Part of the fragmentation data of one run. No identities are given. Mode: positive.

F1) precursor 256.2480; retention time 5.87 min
88.039,11
102.058,12
116.076,9
130.973,3
148.991,3
158.126,5
256.247,100

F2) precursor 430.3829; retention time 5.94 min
146.092,7
311.283,100
312.287,32
430.381,15

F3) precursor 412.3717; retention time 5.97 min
153.078,5
311.282,100
312.287,31
412.373,8

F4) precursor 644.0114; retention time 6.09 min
255.216,21
256.222,11
283.249,100
284.252,29
311.284,27
312.306,6
640.403,9
640.588,11
641.405,31
642.333,6
642.407,11
644.011,14

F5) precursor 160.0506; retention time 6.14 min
115.024,17
117.025,20
130.037,100
131.039,13
132.053,20
142.039,5
143.045,24
158.035,5
160.050,23

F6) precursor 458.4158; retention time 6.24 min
339.316,100
340.320,27
458.416,11

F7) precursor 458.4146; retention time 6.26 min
339.316,100
340.321,37
341.322,6
458.418,11

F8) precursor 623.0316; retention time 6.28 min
269.922,5
287.933,4
289.929,8
290.914,5
291.926,4
329.947,4
331.943,15
333.938,4
351.950,9
353.946,4
373.956,5
393.963,23
395.959,5
413.970,16
415.965,14
455.981,21
457.978,8
475.989,23
477.985,40
540.003,100
541.007,10
558.015,34
623.031,83

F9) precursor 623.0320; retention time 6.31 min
125.962,5
269.921,5
289.930,8
290.914,5
291.924,5
329.947,5
331.943,14
333.938,5
351.950,8
353.945,6
373.956,5
393.962,22
395.960,5
413.970,15
415.964,14
455.983,22
457.978,8
475.990,24
477.985,39
540.004,100
541.007,11
558.016,35
623.032,81

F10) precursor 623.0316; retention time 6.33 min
125.962,5
269.922,4
289.930,7
290.913,6
291.926,5
331.944,15
333.939,4
351.950,8
353.945,4
373.957,4
393.963,21
395.957,5
413.969,16
415.965,12
455.983,20
457.979,5
475.990,24
477.986,38
478.984,5
540.004,100
541.006,9
558.016,31
623.032,81

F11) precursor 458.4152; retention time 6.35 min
227.183,5
339.317,100
340.318,28
341.325,4
458.412,11

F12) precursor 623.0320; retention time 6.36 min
125.962,5
269.922,6
287.935,5
289.930,8
290.913,5
291.926,5
311.934,4
331.943,14
333.938,5
351.951,10
353.947,5
373.957,6
393.962,24
413.971,16
415.966,13
455.982,21
457.978,6
475.989,23
477.985,40
540.004,100
541.006,10
558.015,36
623.032,78

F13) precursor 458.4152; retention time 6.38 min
311.282,6
339.315,100
340.317,25
458.410,10

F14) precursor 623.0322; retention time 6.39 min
125.962,5
269.921,5
287.935,4
289.929,8
290.914,4
291.926,5
329.945,4
331.943,13
333.939,6
351.949,9
353.945,6
373.955,5
391.967,4
393.962,22
413.970,17
415.965,15
455.982,20
457.979,6
475.989,24
477.985,39
478.984,5
540.004,100
541.006,9
558.015,35
623.032,85

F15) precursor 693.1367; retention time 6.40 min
194.981,13
225.206,5
299.250,6
309.266,7
311.282,64
312.290,11
402.977,5
521.455,7
523.468,43
524.470,14
551.507,16
675.127,57
676.124,29
677.122,27
678.118,10
691.427,5
693.136,100

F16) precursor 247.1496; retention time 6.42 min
70.027,6
98.024,5
107.026,8
120.052,20
124.058,100
125.063,6
148.061,25
149.066,5
154.048,20
165.088,15
245.111,4

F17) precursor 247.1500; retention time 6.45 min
83.025,6
98.026,7
107.029,9
120.050,12
124.058,100
125.060,4
148.061,17
154.046,5

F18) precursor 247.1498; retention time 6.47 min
107.027,12
120.051,14
124.057,100
125.060,8
148.060,24
154.048,14
165.085,5
172.092,4

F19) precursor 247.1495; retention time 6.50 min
98.029,5
103.024,7
107.026,5
120.050,24
124.057,100
125.059,8
148.059,29
154.048,10
165.089,8
174.106,5

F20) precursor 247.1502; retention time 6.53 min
98.028,5
107.028,6
120.051,17
124.057,100
125.060,7
148.061,28
154.049,13
165.090,8
172.087,4

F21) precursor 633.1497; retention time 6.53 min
167.031,3
184.873,2
194.980,4
223.042,2
224.045,2
225.027,2
244.107,2
268.979,2
283.034,3
284.991,2
285.999,3
286.993,4
299.054,2
301.047,6
355.062,4
356.063,4
357.059,4
357.193,2
358.049,2
361.014,2
630.332,2
631.440,2
633.150,100

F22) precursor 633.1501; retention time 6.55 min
211.127,1
223.046,2
224.048,2
225.026,2
227.030,1
266.985,1
268.983,1
281.037,1
283.032,1
284.998,4
286.995,4
299.048,2
300.049,2
301.046,3
343.004,1
355.059,5
356.060,4
357.058,8
358.059,2
359.016,1
359.059,1
361.019,3
372.090,2
373.089,2
374.096,1
431.080,1
630.330,1
633.150,100

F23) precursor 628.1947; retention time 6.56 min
73.008,8
167.030,6
223.045,49
224.047,18
225.024,28
266.985,11
267.986,6
281.037,13
282.038,6
283.034,6
283.251,5
284.996,44
285.995,11
299.049,53
300.050,17
301.048,7
341.009,12
355.060,100
356.062,32
357.056,18
359.020,21
360.021,9
361.015,5
371.089,13
372.091,8
373.083,5
429.082,10
625.032,6

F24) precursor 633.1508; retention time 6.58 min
149.020,2
207.013,1
223.046,5
224.046,4
225.027,4
227.019,2
268.979,2
283.036,2
284.994,6
285.997,3
286.995,3
288.001,1
299.046,4
300.049,2
301.045,6
302.049,1
341.009,1
355.060,5
356.061,5
357.059,10
358.056,3
359.021,2
359.053,1
360.021,1
361.018,2
373.086,2
431.080,1
633.149,100

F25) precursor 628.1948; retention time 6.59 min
73.008,8
149.019,11
167.031,5
207.009,6
223.045,46
224.045,12
225.024,28
226.028,5
266.985,10
281.037,12
284.997,34
285.996,10
297.069,8
299.049,39
300.051,11
301.053,10
303.007,6
341.009,5
355.060,100
356.063,35
357.058,24
359.020,26
360.020,6
361.019,5
371.090,15
372.091,5
429.083,8
625.032,11

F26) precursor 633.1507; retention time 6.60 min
73.009,3
149.018,2
223.045,5
224.046,5
225.041,4
226.029,3
227.021,3
233.108,1
266.982,1
267.987,2
268.980,3
283.042,2
284.994,5
285.997,2
286.994,6
299.051,6
300.050,5
301.046,7
343.005,2
355.059,11
356.062,7
357.058,12
358.056,3
359.023,3
360.021,3
361.016,5
373.092,2
633.149,100

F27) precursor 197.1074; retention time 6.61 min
70.027,32
72.042,15
91.020,6
98.026,57
100.042,9
109.043,5
111.994,7
124.082,40
141.110,20
153.041,9
154.047,100
155.052,7
169.110,35
197.109,18

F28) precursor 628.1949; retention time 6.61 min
73.007,10
149.020,14
207.011,7
223.045,45
224.045,12
225.024,34
226.023,6
266.985,17
267.987,5
281.035,12
283.247,10
284.996,47
285.998,11
286.995,6
299.050,44
300.049,15
301.044,7
341.003,7
355.060,100
356.059,32
357.057,22
359.018,28
360.019,9
371.091,15
372.091,9
383.221,7
429.081,13
625.038,10

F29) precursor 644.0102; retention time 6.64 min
255.216,25
256.223,5
283.250,100
284.253,24
311.283,25
312.287,14
640.589,8
641.589,10
642.318,6
642.420,9

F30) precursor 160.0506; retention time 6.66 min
105.035,6
115.022,20
116.024,4
117.024,11
130.037,100
131.040,8
132.052,32
142.038,6
143.046,29
144.051,5
160.050,47

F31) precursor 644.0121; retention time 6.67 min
255.217,30
256.218,9
283.248,100
284.252,27
311.282,31
312.286,9
640.592,19
641.408,7
641.590,13
642.415,12

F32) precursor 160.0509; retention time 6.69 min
115.024,15
116.022,7
117.026,9
120.027,6
130.036,100
131.042,18
132.051,14
142.036,8
143.044,16
144.052,4
158.036,7
160.050,27

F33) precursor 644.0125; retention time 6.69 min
166.035,6
226.942,5
255.217,35
256.219,10
283.249,100
284.254,27
285.254,5
311.283,29
312.288,10
523.471,8
640.582,17
641.597,11
642.424,21

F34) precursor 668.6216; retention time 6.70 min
229.137,6
279.156,4
283.249,100
284.253,16
309.267,7
311.282,81
312.286,21
473.274,14
474.272,5
495.437,13
524.478,10
622.026,4
668.619,33

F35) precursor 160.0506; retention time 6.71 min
115.023,36
117.025,20
118.032,5
130.037,100
131.044,12
132.052,33
141.030,5
142.037,7
143.046,39
158.035,6
160.049,31

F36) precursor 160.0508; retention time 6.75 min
115.023,21
117.028,18
130.036,100
131.041,20
132.052,30
143.045,40
144.052,6
158.034,5
160.051,38

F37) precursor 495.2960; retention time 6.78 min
135.091,4
493.223,4
495.296,100

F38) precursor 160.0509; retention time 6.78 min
115.023,16
117.027,17
130.036,100
131.044,7
132.052,17
142.039,7
143.046,25
160.050,34

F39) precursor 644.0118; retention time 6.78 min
229.136,5
255.215,22
256.212,5
283.251,100
284.254,32
311.284,40
312.288,10
523.471,9
640.590,10
641.591,13
644.018,6

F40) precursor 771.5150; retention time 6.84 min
194.982,100
577.519,10
578.522,5
599.509,7
603.531,13
769.501,5
771.518,10

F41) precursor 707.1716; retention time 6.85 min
194.981,9
223.044,7
224.048,3
229.133,2
237.085,2
285.000,3
299.045,7
300.050,5
301.048,5
302.057,2
311.281,2
355.059,7
356.062,7
357.058,8
358.054,2
359.019,5
360.023,3
361.020,7
371.092,3
372.089,2
373.097,4
431.093,2
523.459,2
537.486,4
563.507,4
565.523,2
704.527,2
707.171,100

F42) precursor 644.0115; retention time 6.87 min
194.981,8
255.218,29
283.251,100
284.252,25
311.282,27
312.281,8
437.199,7
523.471,10
640.591,19
641.584,11

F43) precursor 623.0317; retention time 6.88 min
125.962,5
269.923,4
287.934,4
289.929,6
290.915,5
291.925,5
329.947,5
331.943,14
333.940,4
351.951,10
353.948,6
373.956,4
393.962,23
395.960,5
413.970,16
415.966,13
455.982,21
457.979,6
475.990,23
477.985,39
540.004,100
541.007,9
558.015,32
623.031,81

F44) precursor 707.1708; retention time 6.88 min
147.038,2
149.018,2
167.030,2
194.981,6
223.045,5
224.046,2
225.027,4
284.996,4
285.998,4
286.996,3
299.047,5
300.051,3
301.045,4
343.002,2
355.060,8
356.061,5
357.057,11
358.059,2
359.018,3
360.018,4
361.018,5
371.095,2
373.091,2
430.086,2
431.081,3
432.079,2
537.489,2
707.169,100

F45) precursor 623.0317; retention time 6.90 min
125.962,5
269.922,5
287.934,4
289.930,7
290.915,5
291.924,4
329.945,4
331.943,12
333.937,4
351.949,8
353.946,5
373.955,4
393.963,23
395.958,4
413.970,15
415.965,15
455.981,19
457.978,7
475.990,23
477.985,39
540.004,100
541.006,8
558.015,31
623.031,76

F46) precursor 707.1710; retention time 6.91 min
149.021,2
167.030,2
194.982,4
223.046,5
224.044,3
225.037,3
226.028,2
268.982,1
281.037,2
284.997,3
285.997,2
286.992,2
299.049,5
300.048,3
301.045,5
341.007,3
343.003,3
355.062,7
356.061,7
357.058,13
358.059,3
359.021,4
360.020,4
361.016,5
362.018,2
373.092,3
431.080,4
707.170,100

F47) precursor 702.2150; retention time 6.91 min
73.008,5
149.018,11
167.030,7
194.981,15
223.045,45
224.047,7
225.025,22
266.985,12
281.036,18
284.997,33
285.996,6
297.069,8
299.049,51
300.052,11
301.047,11
341.008,14
355.060,100
356.061,37
357.058,23
358.055,7
359.019,42
360.019,15
361.017,12
371.091,21
372.092,7
429.085,21
430.082,10
431.083,9

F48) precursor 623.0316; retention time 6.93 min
125.962,5
269.923,6
287.934,6
289.930,8
290.913,5
291.926,5
329.947,5
331.943,16
333.937,5
351.949,10
353.947,5
373.953,5
391.968,4
393.964,27
395.960,5
413.971,16
415.966,14
455.983,22
457.979,6
475.989,24
477.985,40
540.004,100
541.007,9
558.015,34
623.032,82

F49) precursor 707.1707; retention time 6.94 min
149.021,2
167.032,3
194.981,3
223.045,4
224.045,2
225.024,3
226.026,2
281.039,3
283.036,2
284.994,5
285.995,2
286.995,3
299.050,7
300.051,4
301.047,5
343.003,2
355.059,9
356.061,9
357.060,11
358.060,3
359.019,5
360.018,5
361.018,6
362.015,2
373.089,3
429.084,2
431.082,3
707.170,100

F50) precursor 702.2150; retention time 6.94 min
73.009,8
149.017,9
167.033,8
194.982,18
223.046,43
224.046,9
225.026,20
266.984,10
281.037,18
282.036,5
284.996,38
285.999,8
297.070,8
299.049,51
300.048,11
301.047,11
341.008,12
355.060,100
356.061,35
357.058,18
359.020,42
360.019,9
361.018,9
371.092,25
372.095,8
373.086,5
429.082,21
430.083,12

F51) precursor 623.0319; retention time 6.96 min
269.922,6
287.934,4
289.929,7
331.942,12
351.951,9
353.946,5
373.954,5
393.962,22
413.969,13
415.966,13
455.982,20
457.979,7
475.988,21
477.985,36
540.004,100
541.006,9
558.015,30
623.032,82

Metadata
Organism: Staphylococcus sp.
Mass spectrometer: impact HD
Sample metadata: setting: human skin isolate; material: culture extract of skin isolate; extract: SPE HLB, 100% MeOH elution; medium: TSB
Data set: Human Skin Microbiome Isolates
